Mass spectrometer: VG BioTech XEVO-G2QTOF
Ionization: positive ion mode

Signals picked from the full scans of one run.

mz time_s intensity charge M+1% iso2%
664.220 221 9.3e2 - - -
622.261 221 4.8e2 - - -
666.215 221 1.4e3 - - -
624.283 221 1.3e3 - - -
734.325 221 1.2e3 - - -
449.111 221 4.7e2 - - -
625.161 222 6.7e2 - - -
665.206 222 6.2e2 - - -
932.230 222 7.6e2 - - -
665.221 222 5.5e2 - - -
370.121 222 9.3e2 - - -
407.074 222 8.3e2 - - -
434.197 222 6.4e2 - - -
434.204 222 5.6e2 - - -
195.065 222 4.9e2 - - -
158.961 222 1.2e3 - - -
624.291 222 9.2e2 - - -
207.137 222 8.9e2 - - -
455.130 222 5.1e2 - - -
933.251 222 4.8e2 - - -
932.264 222 6.6e2 - - -
588.272 222 5.1e2 - - -
158.006 222 4.5e2 - - -
734.312 223 8.4e2 - - -
666.219 223 4.5e2 - - -
153.054 223 4.8e2 - - -
705.246 223 4.8e2 - - -
537.209 223 1.1e3 1 27 -
519.200 223 1.4e3 1 24 -
455.122 223 4.2e2 - - -
207.065 223 4.2e2 - - -
370.125 223 4.9e2 - - -
355.106 224 5.2e2 - - -
383.100 224 4.7e2 - - -
636.257 224 4.4e2 - - -
207.141 224 6.1e2 - - -
932.253 224 4.6e2 - - -
357.138 224 4.6e2 - - -
588.266 224 1.3e3 - - -
130.968 224 4.8e2 - - -
110.020 224 4.3e2 - - -
178.057 224 7.6e2 - - -
932.238 224 4.6e2 - - -
220.149 225 4.3e2 - - -
624.279 225 9.7e2 - - -
666.233 225 4.5e2 - - -
207.136 225 4.4e2 - - -
355.101 225 5.3e2 - - -
612.178 225 8.5e2 - - -
664.195 225 6.3e2 - - -
435.158 225 5.9e2 - - -
933.275 225 5.1e2 - - -
202.123 225 6.3e2 - - -
449.116 225 1.0e3 - - -
223.060 225 4.7e2 - - -
417.158 226 1.1e3 - - -
842.275 226 9.1e2 - - -
435.141 226 6.6e2 1 23 -
227.123 226 4.8e2 - - -
527.255 226 4.7e2 - - -
549.234 226 4.3e2 - - -
241.067 226 7.9e2 - - -
620.740 226 5.2e2 - - -
816.349 226 1.2e3 1 59 26
417.175 226 9.3e2 - - -
528.242 226 6.3e2 - - -
1030.456 226 7.2e2 - - -
619.744 226 1.3e3 - - -
636.250 226 1.1e3 1 30 -
414.166 226 7.7e2 - - -
217.072 226 7.4e2 - - -
1031.442 226 5.1e2 - - -
264.157 226 4.2e2 - - -
435.152 226 1.2e3 1 23 -
229.073 226 9.6e2 - - -
438.235 226 4.6e2 - - -
325.110 226 4.6e2 - - -
242.175 227 1.4e3 - - -
209.117 227 1.1e3 - - -
1013.427 227 8.2e2 2 64 -
618.241 227 6.7e2 2 40 -
808.343 227 6.6e2 2 58 -
817.840 227 6.3e2 - - -
815.836 227 6.2e2 - - -
396.195 227 6.2e2 - - -
843.308 227 4.7e2 - - -
414.226 227 4.6e2 - - -
806.406 227 1.1e3 1 32 -
229.071 227 1.1e3 - - -
816.839 227 1.1e3 2 97 -
557.248 227 9.1e2 1 24 -
457.156 227 6.7e2 - - -
193.050 227 6.0e2 - - -
355.107 227 5.5e2 - - -
1236.489 227 5.0e2 - - -
921.427 227 4.7e2 - - -
827.337 227 7.9e2 1 43 -
391.125 227 4.7e2 - - -
174.077 227 1.1e3 - - -
790.371 227 6.4e2 1 44 -
422.147 227 6.3e2 - - -
1236.470 227 4.7e2 - - -
435.169 227 4.4e2 - - -
813.335 227 4.3e2 1 51 -
233.139 227 1.3e3 - - -
115.039 227 1.0e3 - - -
211.060 227 8.1e2 - - -
808.355 227 6.4e2 - - -
591.210 227 5.0e2 - - -
325.118 227 5.0e2 - - -
816.335 227 1.3e3 1 77 -
449.110 227 1.1e3 - - -
215.126 227 7.3e2 - - -
1030.425 227 7.2e2 - - -
690.300 227 4.8e2 - - -
1210.517 227 4.7e2 - - -
664.199 227 4.6e2 - - -
428.142 227 4.4e2 - - -
165.056 227 4.2e2 - - -
620.248 227 1.2e3 2 56 -
705.246 227 9.8e2 - - -
85.028 227 9.3e2 - - -
557.240 227 8.5e2 - - -
789.356 227 6.8e2 - - -
501.088 227 6.7e2 - - -
423.152 227 5.6e2 - - -
621.240 227 5.6e2 - - -
1013.923 227 4.6e2 2 122 -
247.083 227 1.2e3 - - -
179.070 227 1.1e3 - - -
227.130 227 6.4e2 - - -
817.321 227 4.4e2 - - -
260.087 227 4.2e2 - - -
611.259 228 4.5e2 - - -
827.340 228 8.2e2 - - -
197.081 228 8.1e2 - - -
790.385 228 7.7e2 - - -
933.262 228 5.4e2 - - -
277.095 228 1.1e3 - - -
589.200 228 9.4e2 - - -
223.062 228 8.9e2 - - -
590.196 228 5.6e2 - - -
1099.379 228 4.5e2 - - -
417.178 228 1.2e3 - - -
441.252 228 7.8e2 - - -
816.344 228 7.5e2 - - -
793.242 228 5.0e2 - - -
690.292 228 4.8e2 - - -
396.199 228 4.3e2 - - -
339.108 228 1.3e3 - - -
705.235 228 9.6e2 - - -
417.152 228 5.5e2 - - -
339.102 228 9.2e2 - - -
572.284 228 8.9e2 - - -
359.168 228 6.7e2 - - -
165.051 228 4.9e2 - - -
413.213 228 1.1e3 - - -
664.223 228 5.0e2 - - -
816.829 228 4.8e2 - - -
573.277 228 5.5e2 - - -
705.223 228 6.4e2 - - -
223.058 229 4.5e2 - - -
636.250 229 5.5e2 - - -
793.258 229 7.1e2 1 39 -
174.075 229 5.0e2 - - -
207.138 229 9.5e2 - - -
611.165 229 4.3e2 - - -
448.100 229 1.2e3 - - -
197.117 229 1.0e3 - - -
793.232 229 8.6e2 - - -
449.106 229 7.1e2 - - -
209.154 229 7.8e2 - - -
602.243 229 4.7e2 - - -
1014.431 229 4.3e2 1 31 -
664.209 230 1.2e3 - - -
986.319 230 9.0e2 - - -
590.189 230 8.7e2 - - -
602.235 230 5.5e2 - - -
533.259 230 4.9e2 - - -
158.961 230 8.3e2 - - -
987.323 230 4.8e2 1 69 -
986.295 230 1.0e3 - - -
666.221 230 4.9e2 - - -
1044.376 230 1.0e3 - - -
624.269 230 8.7e2 1 24 -
652.222 230 5.5e2 - - -
1002.296 230 4.8e2 - - -
158.003 230 4.7e2 - - -
301.627 230 4.5e2 - - -
621.272 231 8.5e2 - - -
1034.407 231 7.3e2 - - -
1296.405 231 6.6e2 - - -
446.183 231 5.0e2 - - -
836.296 231 1.0e3 - - -
301.625 231 6.4e2 2 31 -
163.039 232 7.3e2 - - -
158.956 232 6.6e2 - - -
1295.455 232 6.0e2 - - -
666.222 232 4.9e2 - - -
1036.401 232 5.0e2 - - -
